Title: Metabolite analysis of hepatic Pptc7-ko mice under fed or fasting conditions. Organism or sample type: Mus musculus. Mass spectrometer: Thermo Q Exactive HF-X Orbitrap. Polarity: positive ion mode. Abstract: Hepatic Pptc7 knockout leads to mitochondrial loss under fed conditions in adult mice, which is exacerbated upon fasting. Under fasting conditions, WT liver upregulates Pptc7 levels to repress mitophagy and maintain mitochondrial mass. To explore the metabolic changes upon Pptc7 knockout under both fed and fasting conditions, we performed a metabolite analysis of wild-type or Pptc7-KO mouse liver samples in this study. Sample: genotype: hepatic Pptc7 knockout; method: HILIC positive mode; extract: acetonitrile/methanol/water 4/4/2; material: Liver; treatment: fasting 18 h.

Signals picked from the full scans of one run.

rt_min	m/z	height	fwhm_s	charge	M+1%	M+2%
23.18	99.0513	2.5e5	25	-	-	-
23.19	111.0668	8.5e5	16	-	-	-
23.19	126.0938	8.1e5	7	-	-	-
23.21	114.0665	2.8e6	5	-	-	-
23.21	83.0565	1.2e6	4	-	-	-
23.21	181.1083	8.9e5	19	-	-	-
23.21	112.0509	2.2e6	7	-	-	-
23.23	92.0374	1.6e6	9	-	-	-
23.24	123.7492	8.9e5	6	-	-	-
23.26	72.0689	2.4e6	3	-	-	-
23.26	154.0975	7.3e5	22	-	-	-
23.26	124.0615	5.8e5	10	-	-	-
23.27	164.1012	1.4e6	15	-	-	-
23.27	86.0606	7.8e5	17	-	-	-
23.27	150.0981	6.2e5	11	-	-	-
23.27	76.0399	5.6e5	5	-	-	-
23.27	83.0245	5.4e5	15	-	-	-
23.28	203.1119	5.4e5	21	-	-	-
23.28	109.0637	3.9e5	29	-	-	-
23.28	152.1057	3.8e5	8	-	-	-
23.28	164.0948	2.6e5	8	-	-	-
23.29	123.3851	3.1e5	7	-	-	-
23.31	126.0938	1.3e6	12	-	-	-
23.31	122.7457	3.9e5	6	-	-	-
23.32	101.0350	3.0e5	21	-	-	-
23.32	219.1352	2.7e5	18	-	-	-
23.33	165.0770	2.0e6	21	-	-	-
23.33	100.0397	1.5e6	21	-	-	-
23.33	124.4261	1.0e6	7	-	-	-
23.33	123.7495	1.0e6	2	-	-	-
23.33	162.0899	1.0e6	23	-	-	-
23.33	124.1789	6.0e5	5	-	-	-
23.33	124.0147	4.7e5	4	-	-	-
23.33	123.1701	3.5e5	4	-	-	-
23.34	156.0767	2.8e6	19	-	-	-
23.34	124.1597	5.0e5	5	-	-	-
23.34	164.1183	3.2e5	16	-	-	-
23.34	123.1044	3.1e5	5	-	-	-
23.35	138.0982	8.5e5	26	-	-	-
23.35	140.0772	7.7e5	19	-	-	-
23.38	79.0297	2.3e6	14	-	-	-
23.38	111.0793	1.8e6	23	-	-	-
23.38	108.0560	1.3e6	5	-	-	-
23.38	136.0824	1.3e6	25	-	-	-
23.38	150.0662	5.9e5	24	-	-	-
23.38	122.0478	5.3e5	18	-	-	-
23.38	152.0455	4.8e5	19	-	-	-
23.38	221.1031	4.6e5	19	-	-	-
23.38	124.0620	4.6e5	10	-	-	-
23.38	152.1057	3.7e5	12	-	-	-
23.39	83.0501	8.1e5	12	-	-	-
23.40	84.0814	3.0e5	36	-	-	-
23.42	126.0938	1.0e6	3	-	-	-
23.42	124.4262	7.7e5	11	-	-	-
23.43	123.4145	6.3e5	15	-	-	-
23.43	122.7458	6.1e5	12	-	-	-
23.43	122.9928	5.0e5	6	-	-	-
23.44	122.9900	2.3e6	4	-	-	-
23.44	123.1678	2.1e6	4	-	-	-
23.44	82.0045	7.9e5	4	-	-	-
23.44	82.1012	7.2e5	4	-	-	-
23.46	124.1600	3.3e5	11	-	-	-
23.46	123.1514	3.1e5	6	-	-	-
23.48	160.0743	5.5e5	8	-	-	-
23.48	109.0398	2.5e5	14	-	-	-
23.49	95.0609	1.9e6	3	-	-	-
23.49	134.0712	1.6e6	4	-	-	-
23.49	97.0765	1.5e6	3	-	-	-
23.49	105.0450	1.0e6	4	-	-	-
23.49	80.0500	7.9e5	2	-	-	-
23.49	106.0403	6.3e5	7	-	-	-
23.49	200.0929	6.1e5	3	-	-	-
23.49	159.0664	5.9e5	9	-	-	-
23.49	188.0929	5.5e5	5	-	-	-
23.49	150.1025	5.3e5	16	-	-	-
23.49	147.0664	5.1e5	8	-	-	-
23.49	173.0820	5.0e5	6	-	-	-
23.49	91.0296	4.2e5	6	-	-	-
23.49	125.0797	3.4e5	6	-	-	-
23.49	83.0371	3.4e5	33	-	-	-
23.49	148.0745	3.2e5	8	-	-	-
23.49	111.0919	2.9e5	7	-	-	-
23.49	193.1083	2.5e5	9	-	-	-
23.52	123.0558	1.1e6	8	-	-	-
23.52	86.0605	6.1e5	12	-	-	-
23.53	84.0562	1.3e6	11	-	-	-
23.54	119.0606	2.6e5	19	-	-	-
23.54	104.0373	3.9e5	8	-	-	-
23.54	135.1170	3.0e5	48	-	-	-
23.55	83.0609	2.6e6	7	1	7	-
23.55	113.0601	3.1e5	46	-	-	-
23.59	98.0479	3.1e6	4	-	-	-
23.61	126.0938	7.5e5	9	-	-	-
23.61	124.1125	5.8e5	13	-	-	-
23.61	123.1045	4.2e5	23	-	-	-
23.61	82.1019	3.1e5	5	-	-	-
23.62	99.0445	3.2e5	43	-	-	-
23.65	98.0479	3.2e6	5	-	-	-
23.66	123.9982	1.4e6	2	-	-	-
23.66	122.9902	1.3e6	3	-	-	-
